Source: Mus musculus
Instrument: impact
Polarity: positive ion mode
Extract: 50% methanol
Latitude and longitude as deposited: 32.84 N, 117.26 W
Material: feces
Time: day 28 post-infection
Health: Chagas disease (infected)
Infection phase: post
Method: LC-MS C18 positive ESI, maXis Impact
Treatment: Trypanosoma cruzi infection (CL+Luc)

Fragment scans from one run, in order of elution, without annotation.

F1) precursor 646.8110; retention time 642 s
115.0792 | 281; 117.0954 | 492; 175.1364 | 505; 186.1285 | 266; 233.1774 | 336; 313.2026 | 458; 331.2116 | 363; 351.2307 | 413; 371.2461 | 276; 380.2506 | 511; 389.2529 | 962; 409.2692 | 609; 409.7701 | 300; 429.2824 | 298; 438.2916 | 607; 438.7908 | 344; 447.2947 | 999; 467.3115 | 533; 467.8121 | 401; 496.3316 | 480; 505.3363 | 922; 525.3495 | 374; 563.3791 | 871; 621.4194 | 839; 622.4198 | 286; 643.4390 | 476; 643.7740 | 941; 644.1080 | 390

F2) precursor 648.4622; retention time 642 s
117.0955 | 502; 175.1369 | 458; 380.2481 | 533; 389.2526 | 764; 409.2717 | 550; 438.2918 | 707; 447.2940 | 999; 467.3119 | 645; 505.3347 | 677; 563.3764 | 693; 621.4212 | 934; 645.6819 | 506; 645.9338 | 434

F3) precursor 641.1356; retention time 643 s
117.0952 | 454; 157.1063 | 170; 175.1365 | 265; 186.1282 | 254; 233.1784 | 187; 313.2026 | 300; 331.2121 | 281; 342.2232 | 173; 351.2296 | 393; 371.2435 | 286; 380.2485 | 616; 380.7524 | 261; 389.2536 | 688; 390.2550 | 191; 400.2645 | 187; 409.2704 | 999; 409.7701 | 381; 429.2849 | 205; 438.2905 | 932; 438.7943 | 503; 447.2957 | 880; 448.2993 | 192; 466.3056 | 165; 467.3121 | 724; 467.8133 | 361; 487.3263 | 256; 496.3306 | 507; 496.8348 | 323; 505.3342 | 433; 525.3536 | 460; 525.8546 | 205; 554.3749 | 242; 554.8727 | 155; 563.3806 | 344; 603.4114 | 159; 621.4236 | 235

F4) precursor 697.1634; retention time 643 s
117.0952 | 983; 157.1260 | 523; 166.1325 | 452; 175.1342 | 747; 215.1520 | 442; 233.1793 | 404; 313.2017 | 547; 366.2356 | 439; 389.2538 | 521; 424.2790 | 452; 447.2967 | 747; 453.2994 | 418; 482.3099 | 441; 505.3384 | 999; 535.3452 | 441; 563.3759 | 453; 621.4189 | 484; 648.1094 | 423; 648.4435 | 605; 651.4297 | 529; 677.4637 | 927; 677.7955 | 904; 678.1273 | 546; 678.4539 | 576; 678.9530 | 602; 679.4565 | 636

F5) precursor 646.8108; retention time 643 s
117.0953 | 533; 175.1368 | 414; 186.1285 | 302; 313.2019 | 341; 351.2299 | 303; 380.2473 | 550; 389.2543 | 939; 409.2690 | 568; 409.7747 | 315; 429.2824 | 314; 438.2912 | 674; 438.7917 | 404; 447.2956 | 999; 467.3125 | 720; 467.8129 | 391; 496.3327 | 512; 496.8349 | 344; 505.3355 | 878; 525.3535 | 459; 554.3748 | 302; 563.3817 | 899; 621.4223 | 962; 622.4232 | 285; 643.7731 | 483; 644.1071 | 322

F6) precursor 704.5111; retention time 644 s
117.0952 | 771; 157.1243 | 365; 175.1367 | 605; 186.1294 | 380; 347.2047 | 343; 359.2268 | 365; 380.2463 | 456; 388.2464 | 559; 389.2530 | 544; 402.2607 | 369; 405.2478 | 524; 409.2688 | 622; 417.2672 | 843; 417.7695 | 390; 424.2743 | 411; 431.2838 | 339; 438.2908 | 604; 446.2891 | 886; 446.7899 | 361; 447.2943 | 839; 460.3078 | 364; 463.2882 | 398; 467.3082 | 376; 475.3081 | 667; 482.3173 | 362; 504.3297 | 721; 504.8306 | 363; 505.3349 | 488; 511.3394 | 346; 533.3527 | 564; 562.3715 | 371; 648.1091 | 790; 648.4450 | 999; 648.7798 | 490; 663.1218 | 362; 702.4700 | 394

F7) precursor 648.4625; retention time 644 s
117.0957 | 546; 380.2499 | 489; 389.2545 | 636; 409.2686 | 624; 438.2893 | 731; 447.2975 | 999; 467.3112 | 685; 496.3335 | 472; 505.3370 | 798; 563.3784 | 745; 621.4211 | 747; 645.4287 | 782; 645.6820 | 891; 645.9332 | 775; 646.1794 | 460

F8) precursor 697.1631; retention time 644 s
81.0363 | 449; 108.0905 | 537; 117.0952 | 999; 157.1248 | 676; 175.1358 | 575; 361.2199 | 445; 380.2522 | 515; 389.2531 | 630; 395.2558 | 591; 409.2701 | 565; 419.2706 | 602; 424.2756 | 527; 447.2932 | 835; 453.2943 | 643; 467.3071 | 463; 477.3065 | 516; 496.3309 | 449; 505.3376 | 754; 511.3366 | 487; 511.8438 | 490; 563.3798 | 606; 621.4221 | 617; 648.4391 | 530; 648.7740 | 431; 651.4324 | 455; 677.4506 | 454; 678.4532 | 491; 679.4615 | 721

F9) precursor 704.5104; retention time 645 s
117.0952 | 532; 157.1254 | 347; 175.1369 | 462; 186.1285 | 481; 359.2251 | 349; 380.2488 | 560; 388.2477 | 587; 388.7477 | 390; 389.2581 | 572; 405.2496 | 540; 409.2691 | 597; 417.2666 | 752; 417.7697 | 362; 438.2903 | 565; 438.7908 | 373; 446.2869 | 671; 447.2923 | 615; 453.2918 | 356; 463.2892 | 460; 467.3105 | 495; 475.3074 | 771; 482.3216 | 346; 496.3329 | 349; 504.3300 | 755; 504.8358 | 473; 505.3367 | 554; 525.3557 | 478; 533.3500 | 516; 562.3716 | 414; 563.3770 | 324; 648.1115 | 789; 648.4417 | 999; 648.7800 | 656; 649.1109 | 410; 662.7880 | 439; 702.4742 | 375

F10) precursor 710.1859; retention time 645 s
117.0950 | 320; 157.1273 | 268; 175.1372 | 250; 359.2249 | 258; 380.2488 | 288; 389.2521 | 377; 405.2484 | 244; 409.2684 | 437; 417.2667 | 320; 438.2900 | 325; 446.2858 | 273; 447.2914 | 290; 467.3130 | 241; 475.3126 | 293; 496.3305 | 280; 504.3284 | 363; 505.3370 | 521; 563.3721 | 248; 621.4164 | 379; 637.4200 | 302; 679.4633 | 450; 695.4560 | 495; 706.4826 | 507; 706.8121 | 999; 707.1470 | 987; 707.4813 | 417; 707.8134 | 234

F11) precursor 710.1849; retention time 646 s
117.0947 | 215; 157.1256 | 182; 175.1367 | 195; 380.2503 | 249; 388.2457 | 303; 389.2485 | 208; 409.2678 | 292; 417.2664 | 244; 438.2915 | 346; 446.2873 | 341; 447.2955 | 441; 463.2900 | 228; 467.3129 | 254; 475.3082 | 366; 475.8119 | 191; 496.3302 | 247; 504.3309 | 327; 505.3354 | 310; 533.3511 | 265; 563.3765 | 333; 621.4182 | 367; 679.4615 | 348; 695.4586 | 261; 706.4762 | 776; 706.8112 | 999; 707.1421 | 837; 707.4764 | 370

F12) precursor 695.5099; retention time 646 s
117.0950 | 352; 175.1377 | 269; 371.2428 | 329; 380.2523 | 319; 389.2529 | 443; 395.2543 | 385; 409.2664 | 328; 419.2611 | 387; 424.2731 | 428; 438.2885 | 419; 447.2940 | 503; 453.2938 | 401; 467.3080 | 257; 477.3060 | 254; 482.3152 | 286; 482.8170 | 250; 505.3384 | 359; 511.3376 | 485; 535.3497 | 250; 540.3587 | 253; 563.3765 | 451; 621.4222 | 407; 648.1088 | 421; 648.4451 | 418; 679.4633 | 416; 692.1342 | 412; 692.4725 | 999; 692.8058 | 453; 693.4584 | 280

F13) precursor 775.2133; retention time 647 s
99.0845 | 473; 117.0952 | 425; 157.1276 | 279; 175.1380 | 350; 373.2324 | 249; 380.2513 | 298; 389.2548 | 321; 409.2701 | 439; 438.2938 | 368; 454.2863 | 309; 467.3137 | 370; 475.3163 | 249; 490.3070 | 237; 491.3181 | 260; 496.3326 | 326; 496.8332 | 249; 525.3541 | 300; 526.3525 | 319; 570.3674 | 373; 648.1167 | 408; 648.7836 | 300; 657.4291 | 282; 696.8067 | 617; 697.1487 | 999; 697.4853 | 455; 697.8116 | 352; 711.4896 | 413; 711.8206 | 647; 712.1590 | 565; 726.1576 | 473; 726.4885 | 394; 737.5062 | 396; 760.1849 | 553; 760.5134 | 546; 760.8461 | 422

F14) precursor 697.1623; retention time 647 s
117.0950 | 799; 389.2541 | 987; 395.2521 | 746; 409.2671 | 759; 424.2744 | 910; 438.2892 | 874; 447.2941 | 896; 453.2962 | 902; 467.3097 | 772; 482.3142 | 999; 505.3390 | 896; 511.3367 | 698; 621.4167 | 776; 651.4316 | 705; 679.4613 | 857

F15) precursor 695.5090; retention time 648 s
117.0937 | 729; 157.1251 | 482; 175.1372 | 567; 389.2526 | 761; 395.2534 | 595; 409.2679 | 731; 419.2645 | 596; 424.2737 | 763; 438.2905 | 685; 447.2952 | 947; 453.2940 | 745; 453.7984 | 459; 467.3085 | 586; 482.3139 | 732; 482.8148 | 436; 496.3332 | 524; 505.3369 | 684; 511.3366 | 766; 535.3469 | 560; 563.3784 | 674; 621.4155 | 602; 648.4434 | 557; 648.7769 | 437; 679.4622 | 848; 692.1292 | 529; 692.4700 | 999; 692.8076 | 477; 693.1367 | 501; 693.2092 | 463

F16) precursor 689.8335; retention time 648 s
117.0953 | 533; 175.1350 | 289; 313.2025 | 375; 351.2292 | 340; 361.2207 | 368; 366.2342 | 396; 380.2478 | 533; 380.7504 | 282; 389.2509 | 396; 395.2529 | 558; 409.2690 | 594; 409.7723 | 337; 419.2637 | 451; 424.2751 | 688; 424.7744 | 318; 431.2832 | 301; 438.2898 | 685; 438.7950 | 289; 447.2957 | 605; 453.2940 | 999; 453.7939 | 357; 460.3058 | 398; 467.3086 | 558; 467.8128 | 351; 477.3068 | 297; 482.3172 | 704; 482.8180 | 341; 496.3320 | 491; 505.3339 | 384; 511.3370 | 679; 511.8413 | 334; 525.3526 | 355; 540.3591 | 298; 569.3807 | 385; 648.1127 | 364; 648.4455 | 384

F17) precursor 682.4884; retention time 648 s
108.0899 | 337; 115.0793 | 213; 117.0949 | 578; 137.1095 | 229; 157.1268 | 308; 175.1355 | 375; 233.1775 | 283; 373.2407 | 228; 389.2551 | 218; 409.2682 | 199; 431.2786 | 227; 433.2793 | 293; 438.2932 | 257; 447.2939 | 438; 467.3111 | 230; 496.3317 | 198; 505.3323 | 306; 518.3422 | 211; 563.3768 | 253; 621.4205 | 354; 662.7880 | 546; 663.1165 | 527; 663.4559 | 244; 678.7006 | 290; 678.9497 | 999; 679.1986 | 621; 679.4611 | 781; 680.4683 | 478; 680.7194 | 407; 680.9708 | 499

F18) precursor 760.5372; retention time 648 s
87.0486 | 474; 99.0863 | 443; 108.0895 | 424; 115.0762 | 436; 117.0939 | 638; 157.1233 | 415; 175.1336 | 570; 374.2288 | 560; 409.2684 | 457; 438.2908 | 703; 475.3036 | 427; 482.3178 | 490; 505.3261 | 424; 519.3281 | 525; 533.3503 | 528; 548.3617 | 417; 648.1084 | 523; 682.4673 | 406; 696.8082 | 999; 697.1408 | 685; 697.4713 | 563; 711.4788 | 900; 711.8154 | 821; 712.1571 | 549; 712.4871 | 413; 737.5078 | 413; 740.8382 | 460; 741.1683 | 488; 757.5231 | 495; 757.7675 | 567; 758.0150 | 685; 758.4960 | 436

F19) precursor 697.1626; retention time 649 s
117.0942 | 847; 395.2535 | 713; 424.2735 | 878; 447.2932 | 999; 482.3152 | 813; 505.3343 | 696; 563.3762 | 691; 621.4132 | 754; 679.4620 | 701

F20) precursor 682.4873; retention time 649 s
115.0799 | 261; 117.0954 | 474; 157.1267 | 256; 375.2372 | 292; 380.2496 | 258; 389.2525 | 367; 431.2806 | 377; 438.2892 | 497; 438.7908 | 252; 447.2957 | 503; 460.3050 | 407; 467.3060 | 293; 489.3237 | 243; 505.3347 | 503; 563.3785 | 448; 621.4205 | 331; 663.1195 | 556; 665.4417 | 390; 678.9482 | 687; 679.1991 | 747; 679.4584 | 999; 680.4633 | 458; 680.7190 | 393; 680.9647 | 550

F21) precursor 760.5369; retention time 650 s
117.0947 | 536; 432.2723 | 475; 461.2941 | 461; 467.3075 | 512; 482.3154 | 487; 490.3116 | 487; 490.8209 | 465; 496.3322 | 508; 696.8061 | 663; 697.1381 | 999; 709.4815 | 612; 711.4846 | 567; 711.8146 | 688; 745.5042 | 676; 745.8362 | 608; 758.5069 | 547

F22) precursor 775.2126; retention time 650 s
87.0485 | 305; 117.0953 | 513; 144.0800 | 278; 175.1374 | 370; 186.1271 | 435; 389.2527 | 250; 396.2417 | 288; 409.2661 | 408; 409.7704 | 294; 438.2846 | 283; 438.7938 | 267; 447.2937 | 460; 454.2850 | 291; 467.3083 | 417; 467.8078 | 358; 496.3293 | 267; 505.3349 | 339; 512.3193 | 275; 621.4167 | 333; 679.4628 | 380; 696.8083 | 758; 697.1396 | 999; 697.4761 | 467; 697.8063 | 353; 711.4665 | 253; 711.8199 | 311; 737.4965 | 338; 745.5032 | 372; 745.8386 | 300; 746.1739 | 481; 760.1768 | 689; 760.5190 | 747; 760.8522 | 492; 769.4930 | 250

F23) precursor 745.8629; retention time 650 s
117.0950 | 372; 157.1243 | 239; 175.1356 | 284; 395.2478 | 230; 417.2565 | 230; 419.2653 | 219; 431.2847 | 220; 453.2914 | 231; 467.3095 | 343; 482.8073 | 218; 511.3363 | 292; 540.3550 | 315; 563.3701 | 250; 584.3884 | 224; 637.4145 | 218; 648.1136 | 245; 648.4491 | 320; 651.4271 | 274; 665.4468 | 231; 682.4612 | 329; 682.8006 | 272; 696.8049 | 680; 697.1400 | 999; 697.4747 | 871; 697.8118 | 281; 698.1453 | 275; 726.1581 | 553; 726.4943 | 737; 726.8262 | 406; 737.4998 | 251; 742.1743 | 361; 742.5061 | 286; 742.8441 | 278; 743.5057 | 319

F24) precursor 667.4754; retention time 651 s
99.0849 | 153; 108.0912 | 205; 117.0938 | 134; 137.1100 | 107; 175.1365 | 143; 331.2093 | 120; 380.2486 | 188; 389.2543 | 117; 409.2644 | 106; 438.2914 | 114; 447.2955 | 163; 467.3108 | 123; 496.3325 | 104; 505.3365 | 190; 525.3510 | 113; 563.3754 | 135; 621.4252 | 156; 648.1084 | 999; 648.4428 | 894; 648.7807 | 509; 649.1160 | 248; 649.4470 | 103; 663.4468 | 131; 663.7848 | 268; 664.1199 | 260; 664.4532 | 150

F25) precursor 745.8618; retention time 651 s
87.0492 | 323; 115.0802 | 410; 117.0952 | 574; 133.0876 | 410; 157.1256 | 503; 175.1383 | 571; 410.2585 | 348; 424.2757 | 348; 475.3039 | 380; 482.3169 | 562; 505.3346 | 397; 563.3708 | 344; 621.4218 | 434; 679.4627 | 316; 682.4733 | 376; 696.8081 | 883; 697.1453 | 999; 697.4795 | 667; 726.4888 | 503; 726.8338 | 412; 737.4998 | 393; 742.8325 | 388

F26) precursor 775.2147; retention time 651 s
117.0965 | 389; 380.2460 | 331; 389.2529 | 546; 409.2743 | 317; 409.7741 | 270; 425.2623 | 345; 447.2947 | 428; 454.2859 | 312; 467.3114 | 682; 505.3333 | 449; 512.3270 | 271; 541.3479 | 403; 563.3754 | 412; 570.3687 | 275; 599.8897 | 278; 621.4126 | 349; 628.9119 | 278; 679.4561 | 317; 682.1323 | 338; 682.4689 | 398; 682.8000 | 423; 696.8113 | 818; 697.1437 | 939; 697.4755 | 550; 697.8109 | 296; 737.5020 | 484; 745.5086 | 768; 745.8486 | 315; 746.1767 | 305; 760.1823 | 999; 760.5216 | 956; 760.8515 | 733

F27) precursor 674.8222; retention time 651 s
117.0956 | 590; 175.1354 | 430; 186.1266 | 283; 313.2027 | 351; 351.2298 | 357; 373.2395 | 574; 375.2394 | 475; 380.2476 | 573; 389.2559 | 595; 402.2587 | 631; 409.2666 | 836; 409.7718 | 381; 431.2824 | 856; 431.7833 | 497; 433.2800 | 570; 438.2910 | 503; 438.7937 | 399; 447.2957 | 610; 460.3040 | 999; 460.8043 | 561; 467.3116 | 706; 467.8132 | 379; 489.3211 | 562; 491.3217 | 392; 496.3301 | 613; 505.3341 | 271; 518.3430 | 402; 518.8477 | 301; 525.3527 | 404; 525.8549 | 338; 547.3662 | 364; 563.3760 | 296; 576.3892 | 309; 648.4423 | 440; 648.7789 | 561; 649.1116 | 540

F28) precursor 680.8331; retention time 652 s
117.0943 | 321; 375.2348 | 281; 389.2536 | 367; 402.2608 | 290; 409.2693 | 261; 431.2820 | 347; 433.2796 | 374; 438.2908 | 273; 447.2949 | 370; 460.3066 | 372; 489.3260 | 313; 496.3319 | 253; 505.3346 | 256; 547.3604 | 250; 563.3780 | 342; 621.4231 | 349; 665.4467 | 259; 677.4561 | 892; 677.7092 | 999; 677.7966 | 500; 677.9614 | 937; 678.1265 | 362; 678.2097 | 676; 678.4557 | 879; 678.6991 | 851; 678.9526 | 632; 679.2053 | 267

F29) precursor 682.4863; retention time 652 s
389.2513 | 711; 431.2834 | 657; 438.2921 | 586; 447.2932 | 687; 460.3048 | 763; 489.3233 | 621; 505.3412 | 700; 621.4240 | 629; 678.9536 | 587; 679.4604 | 999; 680.4664 | 715; 680.7220 | 633; 680.9736 | 707

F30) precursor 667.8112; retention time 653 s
108.0904 | 225; 115.0797 | 278; 117.0960 | 421; 157.1081 | 230; 157.1259 | 306; 186.1257 | 221; 313.1996 | 321; 371.2436 | 254; 380.2483 | 445; 389.2530 | 469; 409.2688 | 341; 409.7777 | 236; 438.2898 | 371; 447.2954 | 565; 467.3126 | 428; 467.8137 | 218; 496.3325 | 265; 496.8318 | 234; 505.3369 | 493; 525.3560 | 309; 563.3707 | 348; 621.4194 | 571; 648.1086 | 805; 648.4421 | 999; 648.7821 | 443; 649.1186 | 221

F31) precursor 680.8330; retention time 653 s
117.0956 | 376; 175.1362 | 280; 373.2389 | 287; 380.2487 | 265; 389.2518 | 405; 409.2675 | 387; 431.2817 | 464; 433.2780 | 330; 438.2919 | 282; 447.2960 | 464; 460.3038 | 444; 467.3090 | 397; 489.3242 | 332; 496.3310 | 379; 505.3386 | 391; 563.3770 | 264; 607.4055 | 282; 621.4219 | 338; 665.4460 | 309; 677.4601 | 826; 677.7122 | 999; 677.7955 | 364; 677.9574 | 868; 678.1335 | 279; 678.2104 | 460; 678.4583 | 630; 678.6968 | 471; 678.9532 | 442; 679.1998 | 262

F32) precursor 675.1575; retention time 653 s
117.0958 | 463; 157.1094 | 294; 175.1369 | 424; 186.1278 | 276; 344.2196 | 277; 351.2278 | 436; 371.2420 | 333; 373.2406 | 559; 375.2393 | 357; 380.2492 | 637; 380.7502 | 281; 389.2549 | 465; 402.2622 | 737; 402.7668 | 374; 409.2701 | 824; 409.7734 | 335; 431.2837 | 999; 433.2773 | 516; 438.2891 | 810; 438.7911 | 318; 447.2964 | 739; 460.3043 | 783; 460.8081 | 451; 467.3116 | 679; 467.8188 | 406; 489.3275 | 630; 491.3186 | 337; 496.3326 | 486; 505.3378 | 267; 518.3464 | 367; 525.3535 | 388; 547.3596 | 370; 547.8691 | 296; 549.3634 | 305; 563.3785 | 256; 621.4225 | 272

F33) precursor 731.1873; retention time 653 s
117.0950 | 396; 132.1064 | 304; 157.1261 | 302; 233.1768 | 289; 389.2544 | 293; 438.2908 | 254; 446.2918 | 247; 447.2987 | 342; 460.3046 | 218; 467.3131 | 218; 475.3098 | 241; 496.3316 | 277; 504.3333 | 335; 505.3359 | 292; 563.3776 | 214; 620.4208 | 268; 667.7904 | 377; 679.4547 | 234; 682.1335 | 848; 682.4664 | 999; 682.8070 | 519; 683.1450 | 300; 711.4857 | 701; 711.8166 | 720; 712.1606 | 330; 727.4932 | 393; 727.8358 | 216; 728.5026 | 334; 728.8368 | 234

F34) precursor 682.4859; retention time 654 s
117.0954 | 713; 389.2529 | 717; 402.2630 | 772; 409.2720 | 730; 431.2828 | 724; 433.2801 | 783; 447.2976 | 999; 460.3036 | 780; 489.3257 | 742; 505.3383 | 815; 518.3464 | 722; 621.4214 | 689; 665.4473 | 741; 679.4618 | 994; 680.4688 | 744

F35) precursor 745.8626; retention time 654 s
117.0948 | 870; 389.2544 | 855; 438.2948 | 927; 439.2805 | 817; 460.3073 | 821; 467.3097 | 702; 468.3032 | 719; 497.3243 | 681; 526.3489 | 695; 621.4209 | 931; 682.1391 | 729; 682.4625 | 757; 730.8361 | 999; 737.4998 | 685

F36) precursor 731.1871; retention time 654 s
117.0953 | 445; 175.1370 | 409; 405.2480 | 344; 417.2647 | 364; 438.2950 | 463; 446.2866 | 468; 447.2934 | 419; 475.3124 | 363; 504.3358 | 292; 505.3362 | 405; 533.3453 | 375; 563.3810 | 520; 667.4543 | 306; 679.4750 | 407; 682.1387 | 760; 682.4745 | 999; 682.8038 | 518; 683.1351 | 310; 711.4839 | 454; 711.8221 | 740; 712.1550 | 534; 728.4977 | 397

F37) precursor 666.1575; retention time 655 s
117.0955 | 493; 175.1371 | 324; 186.1281 | 282; 313.2026 | 301; 351.2295 | 268; 380.2537 | 375; 389.2536 | 543; 409.2711 | 594; 409.7765 | 274; 438.2917 | 457; 438.7924 | 279; 447.2972 | 712; 467.3130 | 557; 467.8142 | 410; 496.3331 | 445; 505.3392 | 592; 525.3525 | 265; 554.3763 | 292; 563.3792 | 492; 621.4202 | 598; 622.4244 | 242; 662.7031 | 246; 662.7877 | 836; 663.1246 | 999; 663.4556 | 908; 663.7906 | 516

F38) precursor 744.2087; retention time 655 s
117.0959 | 170; 175.1351 | 164; 186.1273 | 179; 381.2430 | 150; 389.2539 | 175; 409.2657 | 160; 410.2622 | 203; 438.2871 | 227; 446.2863 | 149; 467.3134 | 222; 468.3036 | 248; 496.3306 | 174; 497.3269 | 263; 497.8179 | 182; 526.3417 | 149; 555.3612 | 181; 562.3684 | 155; 563.3826 | 172; 621.4210 | 257; 667.4548 | 176; 667.7977 | 217; 679.4635 | 168; 682.4657 | 231; 682.8062 | 162; 737.5041 | 249; 739.4874 | 257; 740.4931 | 848; 740.8354 | 999; 740.9875 | 183; 741.1710 | 635; 741.5015 | 471; 741.8424 | 219

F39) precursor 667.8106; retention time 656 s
117.0953 | 577; 175.1359 | 513; 380.2485 | 578; 389.2544 | 775; 409.2697 | 859; 409.7713 | 447; 438.2898 | 755; 447.2951 | 999; 467.3103 | 690; 467.8134 | 434; 496.3328 | 680; 505.3369 | 765; 525.3550 | 442; 563.3748 | 717; 621.4198 | 819

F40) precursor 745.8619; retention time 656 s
410.2603 | 689; 439.2850 | 635; 447.2939 | 794; 467.3120 | 671; 497.3224 | 889; 526.3441 | 826; 555.3654 | 779; 563.3758 | 669; 667.7986 | 596; 668.1299 | 711; 679.4583 | 824; 682.1324 | 858; 682.4609 | 803; 730.8351 | 999; 731.1714 | 937; 737.5005 | 806
